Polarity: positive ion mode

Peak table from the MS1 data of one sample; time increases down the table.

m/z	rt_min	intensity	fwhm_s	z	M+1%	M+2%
477.125	6.24	1.5e1	3	-	-	-
659.189	6.26	2.7e1	5	-	-	-
331.071	6.27	2.6e1	8	-	-	-
130.964	6.27	6.9e1	33	-	-	-
141.958	6.27	3.9e1	6	-	-	-
110.014	6.29	2.1e1	28	-	-	-
169.973	6.29	1.4e1	8	-	-	-
689.197	6.32	7.1e1	8	1	50	-
197.147	6.33	3.1e1	4	-	-	-
400.188	6.33	1.7e1	4	-	-	-
301.245	6.33	1.4e1	6	-	-	-
179.140	6.33	5.5e1	6	-	-	-
431.128	6.33	3.5e1	6	-	-	-
161.129	6.34	2.9e1	4	-	-	-
158.003	6.34	1.9e1	5	-	-	-
669.165	6.35	5.2e1	4	1	43	-
457.106	6.36	3.2e1	5	-	-	-
171.985	6.38	1.4e1	6	-	-	-
478.135	6.39	3.4e1	4	-	-	-
128.951	6.41	5.7e1	5	-	-	-
195.135	6.43	1.4e1	3	-	-	-
548.276	6.44	2.0e1	5	-	-	-
159.962	6.46	1.4e1	4	-	-	-
100.506	6.47	1.5e1	8	-	-	-
269.132	6.49	2.9e1	3	-	-	-
111.982	6.49	2.7e1	9	-	-	-
729.189	6.49	5.6e1	4	-	-	-
112.958	6.49	1.6e1	9	-	-	-
166.080	6.49	1.5e1	5	-	-	-
405.111	6.50	3.0e1	3	-	-	-
115.962	6.53	1.5e1	4	-	-	-
186.951	6.54	4.5e1	11	-	-	-
699.172	6.54	1.4e1	5	-	-	-
141.955	6.56	3.9e1	12	-	-	-
110.013	6.56	1.9e1	14	-	-	-
145.922	6.57	1.6e1	5	-	-	-
159.964	6.60	2.0e1	5	-	-	-
112.953	6.61	1.8e1	7	-	-	-
141.952	6.63	3.7e1	5	-	-	-
764.398	6.63	1.5e1	5	-	-	-
128.948	6.64	6.6e1	42	-	-	-
567.305	6.65	1.9e1	3	-	-	-
100.506	6.66	1.6e1	4	-	-	-
769.330	6.67	1.6e1	3	-	-	-
301.236	6.67	1.5e1	3	-	-	-
112.956	6.71	1.7e1	11	-	-	-
186.958	6.71	4.2e1	4	-	-	-
186.952	6.73	4.3e1	4	-	-	-
145.926	6.73	1.9e1	14	-	-	-
111.980	6.74	2.7e1	3	-	-	-
115.963	6.76	1.8e1	10	-	-	-
157.999	6.77	1.8e1	7	-	-	-
130.963	6.78	6.2e1	28	-	-	-
114.967	6.81	1.4e1	4	-	-	-
169.971	6.83	2.1e1	4	-	-	-
128.949	6.88	7.0e1	4	-	-	-
112.013	6.88	3.2e1	27	-	-	-
159.961	6.90	1.6e1	5	-	-	-
154.987	6.92	1.9e1	7	-	-	-
186.954	6.97	5.0e1	23	-	-	-
145.932	6.97	2.1e1	5	-	-	-
110.016	6.98	2.6e1	11	-	-	-
114.969	6.98	1.4e1	3	-	-	-
139.982	6.98	2.0e1	11	-	-	-
115.962	7.02	1.7e1	25	-	-	-
497.126	7.03	7.2e1	5	-	-	-
113.962	7.03	6.6e1	60	-	-	-
599.288	7.03	3.6e1	5	-	-	-
112.013	7.03	3.1e1	18	-	-	-
158.002	7.03	1.9e1	4	-	-	-
557.156	7.04	4.1e1	5	-	-	-
110.012	7.04	1.9e1	5	-	-	-
154.986	7.05	1.4e1	4	-	-	-
141.954	7.06	3.4e1	6	-	-	-
646.277	7.08	1.6e1	8	-	-	-
184.985	7.11	1.4e1	4	-	-	-
909.278	7.13	1.5e1	2	-	-	-
111.980	7.15	2.1e1	10	-	-	-
385.148	7.15	7.1e1	3	-	-	-
177.124	7.16	4.4e1	5	-	-	-
709.358	7.17	3.2e1	4	-	-	-
171.095	7.17	1.9e1	5	-	-	-
719.357	7.17	1.6e1	4	-	-	-
257.187	7.18	6.0e1	3	-	-	-
708.353	7.18	4.1e1	4	-	-	-
267.056	7.18	3.8e1	5	-	-	-
384.143	7.18	2.8e1	4	-	-	-
487.321	7.18	2.7e1	6	-	-	-
346.249	7.19	4.7e1	7	-	-	-
159.113	7.19	4.6e1	6	-	-	-
213.145	7.19	4.6e1	5	-	-	-
1091.482	7.19	3.6e1	3	-	-	-
487.333	7.19	3.0e1	4	-	-	-
716.347	7.19	3.0e1	5	-	-	-
732.325	7.19	2.5e1	3	-	-	-
475.330	7.19	1.6e1	3	-	-	-
715.356	7.20	7.3e1	6	-	-	-
311.219	7.20	3.6e1	3	-	-	-
557.150	7.20	3.2e1	8	-	-	-
133.097	7.20	3.0e1	7	-	-	-
621.427	7.20	2.7e1	4	-	-	-
385.143	7.20	7.9e1	3	-	-	-
360.267	7.20	5.7e1	4	-	-	-
374.281	7.20	3.4e1	5	-	-	-
497.139	7.22	6.1e1	5	1	45	-
661.265	7.22	4.6e1	5	-	-	-
497.132	7.23	6.6e1	4	1	42	-
661.278	7.23	4.2e1	4	-	-	-
112.954	7.26	1.6e1	4	-	-	-
169.970	7.29	1.7e1	5	-	-	-
128.949	7.30	7.2e1	40	-	-	-
154.989	7.30	2.3e1	3	-	-	-
186.955	7.31	5.5e1	8	-	-	-
659.119	7.31	3.4e1	6	-	-	-
130.964	7.31	6.8e1	33	-	-	-
112.011	7.31	3.8e1	6	-	-	-
115.966	7.31	1.7e1	8	-	-	-
112.960	7.34	1.8e1	6	-	-	-
184.975	7.37	1.4e1	3	-	-	-
139.981	7.38	1.4e1	6	-	-	-
159.958	7.38	1.4e1	3	-	-	-
145.926	7.42	1.7e1	6	-	-	-
110.014	7.42	2.2e1	6	-	-	-
100.506	7.42	2.2e1	24	-	-	-
473.127	7.44	1.4e1	5	-	-	-
115.960	7.46	1.6e1	10	-	-	-
141.957	7.49	4.3e1	23	-	-	-
111.981	7.49	2.4e1	16	-	-	-
130.962	7.52	5.9e1	10	-	-	-
283.061	7.52	3.5e1	4	-	-	-
115.965	7.52	1.9e1	10	-	-	-
323.076	7.53	4.1e1	6	-	-	-
238.059	7.53	3.3e1	7	-	-	-
251.119	7.53	3.0e1	5	-	-	-
113.962	7.53	5.9e1	42	-	-	-
211.128	7.53	2.7e1	4	-	-	-
165.123	7.54	7.8e1	6	-	-	-
147.115	7.54	5.4e1	8	-	-	-
285.054	7.54	1.5e1	5	-	-	-
123.115	7.55	1.5e1	9	-	-	-
612.281	7.57	7.9e1	4	1	61	-
253.068	7.59	1.8e1	5	-	-	-
686.429	7.59	2.6e1	6	-	-	-
1099.539	7.59	2.4e1	3	-	-	-
597.297	7.59	2.2e1	5	-	-	-
369.195	7.60	4.8e1	7	-	-	-
607.432	7.60	2.7e1	4	-	-	-
141.950	7.60	2.4e1	5	-	-	-
214.155	7.60	1.9e1	5	-	-	-
177.124	7.61	7.2e1	6	-	-	-
712.384	7.61	6.8e1	4	1	58	-
135.113	7.61	5.1e1	13	-	-	-
386.156	7.61	3.2e1	6	-	-	-
1100.535	7.61	3.0e1	3	-	-	-
384.153	7.61	2.1e1	4	-	-	-
177.120	7.62	7.5e1	3	-	-	-
159.113	7.62	6.8e1	7	-	-	-
348.270	7.62	5.1e1	6	-	-	-
1098.519	7.62	3.9e1	4	-	-	-
696.379	7.62	3.6e1	4	-	-	-
736.366	7.62	3.5e1	7	-	-	-
376.303	7.62	3.1e1	6	-	-	-
721.381	7.62	2.9e1	5	-	-	-
171.094	7.62	2.5e1	4	-	-	-
481.301	7.62	2.3e1	4	-	-	-
125.093	7.62	1.5e1	4	-	-	-
737.352	7.62	1.4e1	6	-	-	-
167.139	7.63	4.0e1	5	-	-	-
699.424	7.63	3.1e1	4	-	-	-
779.288	7.63	1.7e1	3	-	-	-
330.259	7.63	1.7e1	3	-	-	-
150.126	7.63	1.5e1	5	-	-	-
128.950	7.64	3.9e1	7	-	-	-
602.316	7.65	2.1e1	4	-	-	-
600.301	7.66	7.6e1	4	-	-	-
601.303	7.66	7.2e1	3	-	-	-
186.954	7.66	3.9e1	3	-	-	-
569.345	7.66	2.1e1	3	-	-	-
600.284	7.67	5.0e1	6	-	-	-
277.082	7.68	2.0e1	3	-	-	-
141.958	7.69	2.4e1	4	-	-	-
119.084	7.70	4.6e1	7	-	-	-
115.962	7.70	2.0e1	3	-	-	-
538.147	7.70	1.5e1	4	-	-	-
749.282	7.70	4.5e1	5	-	-	-
133.098	7.70	4.4e1	13	1	11	-
750.289	7.70	3.6e1	5	-	-	-
105.067	7.70	3.1e1	5	-	-	-
481.231	7.70	2.4e1	4	-	-	-
310.090	7.70	2.3e1	5	-	-	-
488.214	7.70	1.8e1	4	-	-	-
524.243	7.70	1.6e1	3	-	-	-
137.129	7.71	5.7e1	6	-	-	-
752.295	7.71	3.0e1	4	-	-	-
162.133	7.72	8.0e1	6	-	-	-
453.271	7.72	5.6e1	5	-	-	-
487.225	7.72	4.6e1	5	-	-	-
268.073	7.72	4.3e1	7	-	-	-
121.100	7.72	3.3e1	7	-	-	-
215.160	7.72	1.9e1	5	-	-	-
107.080	7.72	1.7e1	3	-	-	-
111.978	7.72	1.5e1	3	-	-	-
536.136	7.73	2.2e1	3	-	-	-
280.090	7.74	4.0e1	6	-	-	-
186.951	7.75	4.2e1	5	-	-	-
112.960	7.76	1.4e1	8	-	-	-
110.016	7.78	2.7e1	14	-	-	-
154.978	7.78	1.5e1	3	-	-	-
100.507	7.79	1.9e1	5	-	-	-
157.997	7.79	1.7e1	5	-	-	-
100.504	7.80	1.6e1	4	-	-	-
111.981	7.81	2.4e1	5	-	-	-
186.956	7.82	5.0e1	6	-	-	-
115.965	7.82	1.8e1	6	-	-	-
171.987	7.83	1.5e1	6	-	-	-
128.948	7.85	5.8e1	12	-	-	-
112.013	7.85	4.0e1	11	-	-	-
169.974	7.85	2.2e1	15	-	-	-
117.930	7.86	1.6e1	3	-	-	-
186.952	7.87	5.5e1	6	-	-	-
114.969	7.87	1.5e1	5	-	-	-
141.954	7.89	3.8e1	4	-	-	-
241.881	7.91	1.8e1	5	-	-	-
141.958	7.92	4.9e1	18	-	-	-
680.249	7.93	2.8e1	5	1	43	68
257.221	7.94	6.1e1	5	-	-	-
186.955	7.94	5.4e1	8	-	-	-
602.341	7.94	3.7e1	6	-	-	-
682.265	7.94	2.1e1	5	-	-	-
302.247	7.94	2.0e1	7	-	-	-
115.960	7.94	1.6e1	4	-	-	-
568.308	7.95	4.5e1	7	-	-	-
608.306	7.95	3.1e1	6	-	-	-
531.279	7.96	6.2e1	5	-	-	-
639.230	7.96	5.9e1	6	-	-	-
299.229	7.96	1.9e1	6	-	-	-
301.245	7.97	7.3e1	6	-	-	-
640.225	7.97	2.4e1	4	-	-	-
636.212	7.98	2.1e1	4	-	-	-
139.984	7.98	1.8e1	13	-	-	-
565.282	7.98	1.7e1	5	-	-	-
130.964	7.99	6.7e1	35	-	-	-
110.015	8.00	2.5e1	14	-	-	-
112.956	8.03	1.8e1	10	-	-	-
139.987	8.04	2.2e1	7	-	-	-
157.999	8.04	1.6e1	13	-	-	-
112.014	8.06	4.4e1	17	-	-	-
145.927	8.06	1.7e1	6	-	-	-
557.151	8.08	3.1e1	3	-	-	-
100.507	8.09	2.0e1	14	-	-	-
111.976	8.12	2.2e1	10	-	-	-
141.958	8.14	4.5e1	3	-	-	-
111.981	8.15	3.1e1	30	-	-	-
241.882	8.15	2.0e1	3	-	-	-
130.000	8.16	1.4e1	3	-	-	-
186.952	8.18	5.6e1	11	-	-	-
100.506	8.20	2.1e1	3	-	-	-
139.987	8.23	1.7e1	4	-	-	-
112.957	8.23	1.6e1	9	-	-	-
141.956	8.24	4.4e1	7	-	-	-
159.959	8.25	1.4e1	3	-	-	-
128.949	8.26	6.5e1	20	-	-	-
186.953	8.29	5.6e1	3	-	-	-
115.961	8.30	2.0e1	8	-	-	-
117.938	8.30	1.5e1	7	-	-	-
169.974	8.31	2.3e1	17	-	-	-
241.879	8.37	1.9e1	6	-	-	-
112.957	8.39	2.2e1	7	-	-	-
128.948	8.41	7.2e1	40	-	-	-
114.972	8.41	1.4e1	5	-	-	-
157.998	8.41	1.4e1	4	-	-	-
158.002	8.46	1.7e1	5	-	-	-
171.989	8.46	1.6e1	11	-	-	-
113.962	8.46	6.4e1	60	-	-	-
143.957	8.48	1.4e1	3	-	-	-
130.964	8.51	6.2e1	27	-	-	-
139.980	8.51	2.3e1	6	-	-	-
154.986	8.51	1.8e1	7	-	-	-
265.099	8.52	6.4e1	6	-	-	-
112.954	8.52	1.6e1	7	-	-	-
186.955	8.53	5.4e1	21	-	-	-
115.960	8.54	2.4e1	8	-	-	-
114.964	8.56	1.6e1	4	-	-	-
111.979	8.57	3.2e1	14	-	-	-
100.505	8.58	2.5e1	21	-	-	-
432.223	8.60	1.7e1	4	-	-	-
141.955	8.61	4.4e1	9	-	-	-
115.963	8.64	2.4e1	9	-	-	-
409.156	8.64	1.8e1	4	-	-	-
258.883	8.66	1.7e1	16	-	-	-
139.982	8.66	1.4e1	3	-	-	-
186.952	8.67	5.1e1	3	-	-	-
265.100	8.68	7.9e1	2	-	-	-
110.013	8.68	2.3e1	7	-	-	-
154.989	8.68	1.7e1	4	-	-	-
113.057	8.68	1.6e1	4	-	-	-
111.517	8.70	1.6e1	5	-	-	-
171.984	8.71	1.5e1	5	-	-	-
145.929	8.77	1.6e1	4	-	-	-
111.978	8.79	1.7e1	6	-	-	-
288.281	8.82	1.5e1	5	-	-	-
139.985	8.85	2.6e1	12	-	-	-
169.976	8.86	2.2e1	3	-	-	-
143.958	8.87	1.5e1	3	-	-	-
100.506	8.88	3.7e1	21	-	-	-
159.961	8.88	1.8e1	7	-	-	-
157.997	8.88	1.5e1	5	-	-	-
130.963	8.89	6.3e1	52	-	-	-
169.971	8.90	2.0e1	3	-	-	-
114.964	8.90	1.8e1	15	-	-	-
111.982	8.92	2.9e1	27	-	-	-
128.946	8.93	6.0e1	4	-	-	-
115.961	8.93	2.0e1	11	-	-	-
139.983	8.95	2.1e1	4	-	-	-
111.517	9.01	1.6e1	36	-	-	-
186.956	9.04	5.3e1	6	-	-	-
139.980	9.05	2.2e1	5	-	-	-
128.949	9.06	6.4e1	41	-	-	-
130.961	9.07	4.8e1	4	-	-	-
474.252	9.07	1.4e1	5	-	-	-
186.952	9.08	4.7e1	6	-	-	-
169.970	9.08	1.5e1	5	-	-	-
281.097	9.09	8.4e1	7	-	-	-
487.091	9.10	5.6e1	7	1	29	-
811.300	9.10	3.4e1	4	-	-	-
323.032	9.10	2.5e1	3	-	-	-
608.208	9.10	2.3e1	3	-	-	-
798.321	9.10	2.3e1	2	-	-	-
129.048	9.10	2.1e1	7	-	-	-
247.004	9.10	1.8e1	7	-	-	-
366.030	9.11	4.8e1	3	-	-	-
490.226	9.11	2.9e1	3	-	-	-
295.068	9.11	2.0e1	4	-	-	-
127.037	9.11	2.0e1	5	-	-	-
426.123	9.11	1.8e1	5	-	-	-
369.159	9.12	7.8e1	7	-	-	-
127.034	9.12	1.8e1	4	-	-	-
222.046	9.12	1.8e1	10	-	-	-
147.064	9.12	3.3e1	4	-	-	-
442.091	9.12	1.5e1	5	-	-	-
241.882	9.17	1.6e1	6	-	-	-
366.032	9.18	2.5e1	3	-	-	-
433.226	9.18	5.8e1	4	-	-	-
115.964	9.18	2.3e1	16	-	-	-
186.957	9.21	4.9e1	4	-	-	-
159.958	9.21	1.7e1	4	-	-	-
145.926	9.24	2.0e1	4	-	-	-
112.956	9.24	1.8e1	6	-	-	-
154.992	9.24	1.4e1	4	-	-	-
115.961	9.25	1.9e1	5	-	-	-
139.983	9.28	2.3e1	7	-	-	-
110.015	9.28	3.3e1	18	-	-	-
139.978	9.31	2.8e1	4	-	-	-
388.173	9.31	1.9e1	3	-	-	-
156.962	9.32	1.4e1	4	-	-	-
186.957	9.33	5.2e1	5	-	-	-
141.957	9.34	5.4e1	16	-	-	-
241.881	9.35	2.4e1	5	-	-	-
432.223	9.35	1.5e1	8	-	-	-
112.951	9.35	1.5e1	8	-	-	-
186.954	9.38	5.5e1	17	-	-	-
139.986	9.39	2.2e1	12	-	-	-
157.999	9.39	1.6e1	4	-	-	-
112.956	9.40	2.3e1	2	-	-	-
241.879	9.41	1.7e1	9	-	-	-
111.981	9.45	2.3e1	13	-	-	-
111.515	9.45	1.6e1	6	-	-	-
141.953	9.48	3.6e1	3	-	-	-
145.929	9.56	1.9e1	6	-	-	-
113.961	9.57	6.4e1	43	-	-	-
154.979	9.60	1.9e1	4	-	-	-
115.961	9.61	1.7e1	4	-	-	-
114.965	9.64	1.4e1	7	-	-	-
111.978	9.66	2.4e1	5	-	-	-
128.947	9.67	5.7e1	36	-	-	-
184.987	9.67	2.0e1	3	-	-	-
333.198	9.67	1.7e1	4	-	-	-
186.955	9.68	5.0e1	10	-	-	-
110.014	9.69	3.3e1	28	-	-	-
111.981	9.70	3.0e1	8	-	-	-
100.505	9.71	2.5e1	25	-	-	-
186.951	9.72	4.6e1	14	-	-	-
333.195	9.72	1.4e1	6	-	-	-
115.960	9.73	1.8e1	6	-	-	-
158.000	9.73	1.5e1	7	-	-	-
130.961	9.75	4.4e1	9	-	-	-
141.958	9.77	4.8e1	19	-	-	-
111.516	9.78	1.8e1	7	-	-	-
184.979	9.78	1.8e1	6	-	-	-
186.952	9.81	4.6e1	3	-	-	-
112.957	9.81	2.0e1	6	-	-	-
111.976	9.82	2.4e1	6	-	-	-
241.882	9.83	2.3e1	10	-	-	-
143.956	9.83	2.2e1	22	-	-	-
169.973	9.83	1.8e1	6	-	-	-
112.013	9.84	6.3e1	46	-	-	-
183.074	9.84	6.2e1	6	-	-	-
112.514	9.86	1.4e1	4	-	-	-
159.961	9.87	1.5e1	6	-	-	-
258.881	9.89	1.5e1	5	-	-	-
